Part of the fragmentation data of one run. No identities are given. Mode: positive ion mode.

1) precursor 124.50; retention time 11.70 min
Peak m/z	int
118.087	100
59.050	59
58.066	45
121.030	28
115.058	21
73.065	20
59.074	18
65.039	18
91.056	17
72.081	16
114.090	15
93.059	15
122.093	13
119.087	13
100.075	12
67.048	11
109.012	11
57.073	10
108.081	9
107.077	9
77.039	9
120.072	8

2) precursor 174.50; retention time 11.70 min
Peak m/z	int
149.024	100
163.040	81
135.044	55
162.113	53
114.960	52
169.084	51
73.065	50
159.073	46
142.992	38
164.100	37
163.125	37
170.096	36
81.069	36
171.144	35
133.066	35
84.959	34
151.112	34
128.059	34
130.067	33
93.067	33
158.096	31
158.157	31

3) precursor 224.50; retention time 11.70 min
Peak m/z	int
149.024	100
205.158	73
159.066	33
177.128	31
220.183	29
206.166	29
93.067	27
165.056	24
188.071	24
217.108	23
163.150	22
69.070	22
177.057	19
77.039	19
222.115	17
129.067	17
209.074	17
207.173	17
219.178	16
157.122	16
119.085	16
121.028	16

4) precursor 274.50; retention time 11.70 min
Peak m/z	int
149.024	100
150.028	11
205.088	6
269.049	5
242.033	5
207.069	4
121.029	4
179.985	4
255.059	3
241.055	3
195.101	3
256.053	3
237.118	3
203.112	3
206.088	2
233.181	2
270.060	2
271.140	2
244.047	2
57.069	2
243.043	2
271.045	2

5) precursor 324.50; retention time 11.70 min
Peak m/z	int
302.234	100
315.135	47
241.099	46
85.029	34
283.110	34
303.238	30
312.219	29
314.235	22
229.100	21
301.130	21
255.112	20
243.159	18
275.110	14
213.105	13
299.147	13
219.106	13
112.896	12
310.070	12
273.210	12
242.105	10
319.127	10
307.130	10

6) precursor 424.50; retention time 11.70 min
Peak m/z	int
414.300	100
417.195	63
415.188	63
295.106	54
411.178	50
405.230	44
237.192	42
409.196	39
229.149	39
185.117	37
419.172	37
407.167	36
413.240	33
401.161	32
221.087	31
207.033	30
421.194	29
341.022	29
199.145	27
147.114	27
133.092	27
112.897	26

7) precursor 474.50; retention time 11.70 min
Peak m/z	int
445.120	100
341.015	87
429.086	64
446.117	38
147.064	33
430.095	31
342.018	30
464.208	30
431.086	29
221.081	26
369.115	24
469.201	23
343.012	22
462.158	22
447.115	22
207.031	21
468.226	21
467.184	18
459.172	18
461.220	18
462.255	17
370.116	17

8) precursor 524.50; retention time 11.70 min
Peak m/z	int
281.051	100
519.142	37
503.103	36
282.053	33
415.040	25
516.300	25
283.053	24
147.063	21
462.270	21
517.224	20
501.214	19
505.377	19
520.152	17
504.113	17
520.313	16
326.964	16
221.087	15
522.201	15
504.298	15
498.298	15
505.218	14
506.237	14

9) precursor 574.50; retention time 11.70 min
Peak m/z	int
559.466	100
554.247	85
569.318	83
551.283	81
571.257	80
569.256	78
551.203	77
557.276	75
369.176	69
565.246	63
559.249	63
556.249	59
563.283	57
555.249	53
551.374	53
572.324	48
572.264	48
559.297	47
133.086	46
565.336	45
568.266	43
557.456	41

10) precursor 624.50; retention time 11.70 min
Peak m/z	int
610.182	100
355.072	77
611.189	64
612.189	54
605.331	48
357.184	39
356.075	31
613.183	30
414.305	28
221.086	23
614.181	23
281.056	21
607.326	20
603.318	20
618.318	19
357.077	18
604.315	16
617.477	15
619.512	14
585.347	13
609.300	13
606.335	13

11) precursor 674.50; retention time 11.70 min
Peak m/z	int
667.336	100
529.207	98
669.313	93
657.242	79
666.317	77
429.085	75
651.309	71
661.272	70
629.230	67
663.279	63
657.340	61
655.375	58
647.236	56
479.164	54
630.220	54
666.266	53
658.232	53
658.365	53
355.065	52
461.158	50
662.393	48
667.266	45

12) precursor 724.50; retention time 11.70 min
Peak m/z	int
721.200	100
711.348	74
515.102	49
713.384	48
722.225	45
701.368	37
717.410	34
705.240	31
707.405	30
517.108	29
716.379	29
714.420	28
704.334	26
702.355	25
713.352	25
719.328	23
722.319	23
722.433	22
712.336	21
699.283	20
720.429	20
719.270	20

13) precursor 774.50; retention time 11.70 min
Peak m/z	int
755.383	100
757.375	39
756.390	35
759.219	25
758.220	22
754.316	22
761.210	20
752.387	19
759.332	16
751.442	16
758.426	16
763.392	15
767.328	15
281.048	14
771.398	13
770.410	13
505.112	13
752.472	13
743.198	13
770.270	12
215.128	12
735.372	11

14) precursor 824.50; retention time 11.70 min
Peak m/z	int
343.210	100
822.513	53
808.441	28
787.454	27
819.398	26
215.134	25
328.226	25
813.372	24
802.499	23
344.215	22
811.401	21
820.362	19
810.369	18
801.418	18

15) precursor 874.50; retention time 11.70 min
Peak m/z	int
274.097	100
868.060	97
864.512	74
857.506	72
862.510	68
853.462	68
867.494	66
868.550	62
870.741	62
855.440	59
852.288	57
850.699	55
854.440	53
343.211	52
864.427	50
871.485	49
859.420	49
870.949	47
870.494	45
856.119	45
860.337	43
854.162	43

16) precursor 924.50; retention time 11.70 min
Peak m/z	int
274.094	100
913.505	73
922.204	59
888.218	48
921.485	48
902.737	43
292.102	39
907.209	39
915.515	37
907.493	37
903.385	36
910.038	35
917.103	34
909.381	32
922.471	30
908.439	30
915.063	30
186.074	30

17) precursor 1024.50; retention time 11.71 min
Peak m/z	int
343.208	100
274.093	58
1015.519	46
1010.533	38
1009.563	32
1004.505	32
1021.534	31
292.106	30
1022.151	29
204.087	29
1007.593	28
1006.219	27
1011.219	26
1020.002	26
1017.441	25
1008.551	24
1020.932	21

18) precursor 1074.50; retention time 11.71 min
Peak m/z	int
1058.546	100
274.093	92
1058.033	85
1058.786	85
1057.789	71
1058.292	67
1067.534	59
1052.400	58
1059.293	53
1068.287	52
1063.538	50
1054.538	50
1059.558	48
1055.536	47
1068.036	45
1054.054	45
1067.282	44
1052.620	43
1067.795	42
1054.287	42
292.102	42
1062.354	41

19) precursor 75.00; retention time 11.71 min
Peak m/z	int
59.049	100
69.042	26
61.031	17
53.000	16
53.037	11
73.068	11
70.063	10
60.051	8
65.036	7
60.077	7
72.078	6
50.017	5
58.064	5
57.035	5
55.018	3
70.045	2
55.054	2

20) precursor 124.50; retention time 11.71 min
Peak m/z	int
118.086	100
58.065	40
59.050	31
122.093	28
65.039	28
73.064	25
121.029	25
72.080	24
77.038	22
91.054	21
55.054	12
59.073	11
93.058	10
97.062	10
83.087	8
70.070	8
115.054	8
79.052	7
119.088	7
120.083	7
100.077	6
51.024	6

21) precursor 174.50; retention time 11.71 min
Peak m/z	int
149.022	100
142.991	91
135.042	80
163.037	69
162.114	65
114.958	61
93.071	60
135.102	55
84.959	50
150.027	43
73.064	42
141.955	41
123.113	40
91.052	40
119.088	40
161.097	39
153.089	36
81.073	35
107.084	34
160.072	32
143.079	32
169.075	32

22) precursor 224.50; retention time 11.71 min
Peak m/z	int
205.158	100
149.021	96
159.065	35
220.182	34
157.120	27
217.106	25
207.160	23
165.054	23
93.069	23
150.026	21
222.111	20
219.172	19
140.999	19
57.032	19
191.108	17
73.064	16
203.059	16
131.086	15
128.059	15
91.055	15
145.101	15
206.164	15

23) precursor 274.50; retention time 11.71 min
Peak m/z	int
149.024	100
150.027	11
205.087	9
269.049	6
179.982	6
242.044	4
121.029	4
241.055	4
191.085	3
271.041	3
207.069	3
243.051	3
270.286	3
227.049	3
255.065	3
261.085	2
209.099	2
257.077	2
270.056	2
269.145	2
57.070	2
201.046	2

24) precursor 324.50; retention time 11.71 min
Peak m/z	int
302.231	100
283.107	42
315.130	42
241.098	30
314.231	27
301.126	26
255.113	23
307.127	22
243.159	18
303.232	18
85.028	17
275.100	17
312.214	17
319.126	16
317.117	15
299.138	15
321.124	14
313.214	13
287.102	13
316.136	11
284.117	10
133.091	10

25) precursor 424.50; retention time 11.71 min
Peak m/z	int
414.301	100
415.191	75
417.179	64
207.030	64
405.221	63
112.893	57
185.117	52
341.021	50
221.082	48
403.170	47
413.206	46
401.180	46
237.182	43
295.105	40
403.217	40
415.257	39
410.125	37
215.125	36
418.330	35
416.157	35
415.120	35
281.057	32

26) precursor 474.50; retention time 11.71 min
Peak m/z	int
341.016	100
445.118	81
429.087	80
342.022	34
221.082	32
446.115	30
369.122	30
147.065	27
207.031	25
469.177	24
464.220	24
430.089	22
447.119	22
470.197	20
295.102	20
461.205	19
459.170	19
343.014	19
462.264	18
457.267	18
281.048	15
370.123	15

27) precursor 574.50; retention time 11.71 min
Peak m/z	int
555.262	100
556.276	77
564.362	74
572.269	66
566.334	66
552.226	61
555.363	58
557.268	56
558.255	56
554.326	56
560.334	52
569.301	49
563.229	47
561.199	45
561.506	45
559.282	44
552.322	44
553.333	42
557.320	40
177.112	39
570.338	39
561.281	39

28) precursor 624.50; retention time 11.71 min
Peak m/z	int
610.180	100
355.067	52
612.180	51
605.340	42
611.182	37
603.313	35
357.180	32
357.073	29
615.439	26
606.329	21
221.084	20
356.073	20
613.192	20
414.301	18
614.344	18
602.363	16
617.456	15
613.320	15
607.339	15
612.365	12
618.450	12
619.244	12

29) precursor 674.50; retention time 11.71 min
Peak m/z	int
429.083	100
629.234	96
464.278	78
672.375	74
341.015	71
657.233	69
648.366	68
655.314	67
667.333	64
657.314	64
660.368	62
658.363	58
511.194	56
660.253	53
430.087	51
333.134	49
668.407	48
651.305	47
587.213	45
479.182	43
461.164	43
668.257	42

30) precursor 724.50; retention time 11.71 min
Peak m/z	int
721.209	100
711.356	67
515.114	48
719.390	45
720.427	42
713.331	42
722.221	38
714.330	32
719.229	31
517.113	28
311.017	25
715.372	24
705.244	24
701.373	24
713.412	23
707.348	23
703.356	22
722.339	22
712.345	22
716.341	20
717.422	20
709.199	20

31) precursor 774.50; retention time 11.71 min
Peak m/z	int
755.380	100
757.371	29
759.229	25
753.309	23
751.462	18
752.808	18
756.400	18
754.372	16
750.874	15
751.367	15
758.212	15
755.301	14
758.289	14
757.507	14
763.469	14
761.433	13
752.295	13
760.300	12
765.615	12
303.168	11
753.904	11
771.365	11

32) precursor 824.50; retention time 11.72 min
Peak m/z	int
343.207	100
822.504	86
810.186	46
811.913	36
815.329	32
344.214	30
801.418	30
804.934	29
819.478	28
820.437	26
812.361	26
812.473	25
810.456	25
328.224	25
806.432	23
818.405	23
818.252	21
810.071	21
809.944	21
806.946	21

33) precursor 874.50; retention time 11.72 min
Peak m/z	int
866.530	100
863.494	91
867.533	82
862.497	78
856.740	77
861.540	75
851.335	75
853.432	73
274.092	72
860.724	69
854.983	69
855.700	64
870.553	61
855.417	60
854.845	54
869.468	52
859.279	52
851.442	51
204.087	49
292.108	48
854.342	47
854.444	47

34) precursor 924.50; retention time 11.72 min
Peak m/z	int
274.091	100
906.544	79
292.100	74
912.473	68
922.349	67
919.505	63
908.336	63
204.084	57
906.235	56
902.553	52
905.925	52
906.499	50
904.545	50
901.548	50
922.532	49
921.136	49
906.403	48
919.917	48
913.221	48
916.535	47
900.989	46
919.644	43

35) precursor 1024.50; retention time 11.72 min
Peak m/z	int
343.208	100
274.091	72
1016.522	42
1015.504	41
292.102	39
1016.026	32
204.085	29
1001.502	27
1024.505	26
1014.026	26
366.138	25
1015.400	25
1019.501	24
1017.516	24
328.228	23
703.401	23
704.433	23
997.293	22
802.464	21
1013.034	21

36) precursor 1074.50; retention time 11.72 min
Peak m/z	int
274.092	100
1058.035	64
1054.049	57
1059.049	56
1058.538	53
1058.281	51
1067.537	46
1052.277	46
1056.504	46
1058.805	45
1057.790	42
292.101	38
1054.285	37
1054.564	35
1052.394	35
1072.729	35
1068.280	33
1061.064	33
1068.027	33
1052.176	33
1065.500	32
1052.521	32

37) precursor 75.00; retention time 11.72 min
Peak m/z	int
59.048	100
61.029	17
69.043	14
53.000	12
72.079	10
70.063	9
60.056	5
50.016	5
73.065	4
60.078	4
72.044	3
57.054	3
51.021	2

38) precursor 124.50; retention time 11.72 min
Peak m/z	int
118.085	100
59.049	45
58.064	43
73.064	34
119.091	33
65.037	31
114.088	29
91.055	24
108.081	24
122.093	24
78.037	23
72.082	23
59.071	20
77.039	19
121.028	18
67.057	18
93.059	18
70.067	14
83.048	11
89.059	10
109.012	10
117.091	9

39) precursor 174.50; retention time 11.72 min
Peak m/z	int
142.991	100
149.022	69
114.959	64
135.043	51
73.063	49
163.037	43
158.092	40
84.958	37
91.052	34
159.104	34
93.064	34
162.112	31
107.082	30
105.069	29
81.069	29
133.100	28
149.118	28
170.096	28
135.100	26
151.116	25
123.116	25
96.949	24

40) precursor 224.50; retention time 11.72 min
Peak m/z	int
149.025	100
205.160	84
220.183	37
129.071	32
159.065	27
145.103	25
206.163	25
165.063	22
177.127	21
133.103	20
219.177	20
209.117	19
173.084	19
93.069	19
207.165	17
91.056	16
147.118	14
69.070	14
117.069	14
212.148	14
214.094	13
121.068	12

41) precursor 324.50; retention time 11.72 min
Peak m/z	int
302.232	100
315.136	42
283.112	37
255.113	27
301.130	26
85.028	25
241.097	24
314.238	20
227.120	19
215.121	16
299.147	16
243.157	15
312.223	15
317.112	15
229.096	14
313.218	13
287.100	13
303.237	13
297.130	12
307.130	12
275.101	12
213.104	12

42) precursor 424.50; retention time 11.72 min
Peak m/z	int
405.203	100
414.302	74
185.120	72
415.188	54
237.184	52
149.024	52
369.121	50
112.895	49
221.085	48
401.166	48
415.157	47
207.033	47
341.024	46
419.213	45
409.187	45
411.187	44
295.100	41
421.171	41
223.067	40
413.252	39
419.100	39
403.146	38

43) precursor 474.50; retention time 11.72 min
Peak m/z	int
341.016	100
445.122	83
429.088	65
446.117	52
147.067	46
430.086	37
342.020	37
431.083	33
221.082	29
462.148	28
461.192	28
447.117	27
343.018	26
207.030	24
469.184	24
369.123	23
463.163	23
470.194	22
295.098	21
371.117	20
453.202	20
112.892	20

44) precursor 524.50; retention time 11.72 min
Peak m/z	int
281.053	100
503.108	32
520.152	29
282.056	26
462.266	25
147.066	21
341.019	19
517.258	18
415.036	18
506.289	17
519.139	16
521.130	16
326.972	14
511.302	14
522.201	13
507.259	13
504.101	13
184.073	13
221.086	13
512.299	12
299.238	12
480.300	12

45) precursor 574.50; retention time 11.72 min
Peak m/z	int
555.259	100
551.253	91
557.271	89
565.244	72
569.303	62
559.481	55
551.187	55
562.295	52
572.315	51
554.242	50
558.244	50
559.280	47
553.251	45
567.250	44
561.286	44
221.080	41
572.264	35
566.270	35
561.475	35
553.335	35
560.491	33
271.208	33

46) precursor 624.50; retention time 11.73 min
Peak m/z	int
610.182	100
355.067	72
611.176	71
612.180	51
603.323	45
613.188	42
605.330	38
356.075	33
357.180	29
606.328	29
414.303	29
619.461	26
611.280	25
221.084	24
607.298	24
604.293	20
357.064	19
602.346	18
614.424	17
615.443	17
609.284	17
617.458	16

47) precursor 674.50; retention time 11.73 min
Peak m/z	int
651.298	100
667.322	96
657.259	90
429.087	84
629.239	84
333.141	81
668.339	80
647.228	73
665.297	70
664.417	67
659.291	66
657.336	65
529.200	64
655.381	64
464.273	63
461.147	60
430.093	60
672.376	58
341.019	56
658.250	54
665.858	52
479.165	49

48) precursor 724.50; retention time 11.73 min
Peak m/z	int
721.217	100
515.107	45
713.356	44
722.220	42
701.374	41
711.340	39
705.352	33
517.117	31
715.279	30
719.233	28
716.420	26
699.304	26
717.387	26
720.785	23
705.233	23
721.358	22
712.384	22
720.401	21
718.367	21
311.018	20
720.278	19
715.348	19

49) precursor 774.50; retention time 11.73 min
Peak m/z	int
755.389	100
754.345	36
756.402	29
759.232	29
751.371	29
757.391	28
761.412	26
761.233	23
764.419	20
752.331	19
758.379	18
767.063	17
765.371	14
760.237	13
771.379	13
769.364	13
763.385	13
769.449	13
768.411	13
753.355	12
750.429	12
751.764	12

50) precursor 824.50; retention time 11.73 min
Peak m/z	int
343.207	100
822.498	50
804.464	35
810.329	32
800.409	30
810.071	29
815.450	28
815.198	27
810.204	27
215.137	26
818.455	25
821.401	24
814.777	22
824.509	22
818.699	21
801.385	21
803.384	20
344.206	19
817.406	18
820.545	18
815.325	18
802.444	18

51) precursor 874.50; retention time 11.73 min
Peak m/z	int
862.455	100
866.523	96
868.314	83
868.539	71
865.087	69
862.816	62
274.091	58
865.355	58
858.453	58
867.529	51
862.553	47
869.437	47
851.542	44
855.211	44
857.186	44
871.941	43
854.457	42
204.084	41
858.504	40
861.498	40
854.963	40
810.672	39

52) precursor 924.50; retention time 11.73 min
Peak m/z	int
274.092	100
292.100	69
204.084	55
915.363	54
912.510	51
906.515	47
919.784	46
919.645	45
905.570	41
913.388	41
910.459	35
905.152	35
905.484	34
919.917	33
908.287	32
917.455	30

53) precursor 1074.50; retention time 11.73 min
Peak m/z	int
274.090	100
292.104	64
1054.286	62
1052.181	55
1058.026	52
1058.533	46
1052.293	44
1059.052	43
1053.786	41
1072.741	40
1058.792	40
204.086	40
1063.519	39
1052.068	37
1058.286	36
1053.544	36
1059.325	36
1052.629	34
1054.792	34
1065.733	33
1057.552	32
1069.120	32

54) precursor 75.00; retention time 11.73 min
Peak m/z	int
59.048	100
61.033	21
60.080	16
70.066	15
72.042	15
53.000	13
69.044	13
60.048	12
65.039	12
72.079	10
73.062	8
53.040	6
58.061	4
56.963	4
55.053	4
58.031	3
51.021	3

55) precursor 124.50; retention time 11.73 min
Peak m/z	int
118.084	100
58.064	61
59.048	33
65.037	18
121.030	16
59.070	15
122.094	14
122.064	14
119.088	14
73.064	14
81.071	13
72.080	12
91.053	11
70.064	10
107.072	10
114.090	10
109.007	10
109.054	10
93.054	9
117.141	8
57.034	8
115.081	8

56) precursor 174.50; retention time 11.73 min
Peak m/z	int
142.993	100
114.961	95
149.024	61
163.040	38
162.112	32
73.065	30
152.140	30
135.104	27
163.116	26
171.148	25
135.043	25
157.105	24
158.097	22
107.084	22
141.960	22
81.069	21
93.066	21
69.068	20
133.067	19
151.112	18
105.067	18
158.155	17

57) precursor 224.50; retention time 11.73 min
Peak m/z	int
205.161	100
149.023	89
220.183	52
159.065	37
177.055	30
219.176	26
73.065	25
201.128	24
129.071	22
207.167	22
173.084	21
93.070	21
203.056	21
111.118	20
217.106	19
69.070	19
206.163	18
133.101	18
145.101	17
91.055	17
214.091	16
209.158	16

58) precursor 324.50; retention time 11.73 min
Peak m/z	int
302.230	100
315.131	75
283.103	54
255.110	48
241.095	37
85.026	30
297.120	28
314.230	27
301.127	25
243.156	23
303.228	23
321.125	22
229.094	21
112.895	21
319.128	21
299.137	20
287.135	19
213.105	19
317.110	18
240.087	18
312.212	17
307.127	16

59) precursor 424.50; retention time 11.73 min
Peak m/z	int
149.023	100
414.298	92
405.229	89
414.222	83
409.206	80
420.157	80
417.186	79
369.132	78
415.315	77
237.183	75
185.115	75
415.197	70
410.224	68
207.033	65
341.015	64
221.083	58
295.099	55
407.232	54
401.167	52
415.265	51
378.142	50
229.144	49

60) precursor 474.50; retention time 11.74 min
Peak m/z	int
445.118	100
341.019	79
429.094	53
342.018	38
430.095	34
446.125	32
459.179	30
369.125	26
447.125	25
207.030	24
147.066	24
462.157	23
461.187	22
469.194	22
221.085	21
467.193	20
457.273	18
453.218	18
464.241	17
457.175	17
343.020	17
431.087	16

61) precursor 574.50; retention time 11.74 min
Peak m/z	int
565.255	100
567.302	98
561.293	84
551.215	83
289.211	81
563.351	79
564.367	74
572.276	64
566.247	63
563.277	63
557.272	60
571.253	58
555.277	58
561.146	57
565.353	53
554.255	52
375.287	47
559.296	47
552.309	47
559.466	42
443.140	42
555.227	42

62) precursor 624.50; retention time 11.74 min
Peak m/z	int
610.185	100
611.183	75
355.070	68
612.186	34
605.335	30
414.296	29
221.082	26
356.074	23
607.269	22
618.467	21
357.074	20
621.269	19
604.335	19
606.340	17
613.172	16
609.347	15
617.269	14
617.470	14
608.351	14
603.330	14
613.262	14
613.329	13

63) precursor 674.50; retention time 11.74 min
Peak m/z	int
667.339	100
665.269	62
464.280	61
529.202	60
629.221	53
461.159	53
429.091	50
652.384	49
663.405	47
653.382	45
666.858	41
656.390	41
653.325	39
655.348	39
333.149	39
315.107	35
652.290	35
669.293	34
430.094	33
587.217	33
669.343	32
547.212	32

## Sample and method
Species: Homo sapiens
MS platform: TripleTOF 5600+
Sample: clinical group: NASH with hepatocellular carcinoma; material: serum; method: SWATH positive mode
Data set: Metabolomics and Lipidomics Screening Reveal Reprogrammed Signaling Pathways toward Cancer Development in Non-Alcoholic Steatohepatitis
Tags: NASH, HCC, Cancer, Metabolomics
Accession: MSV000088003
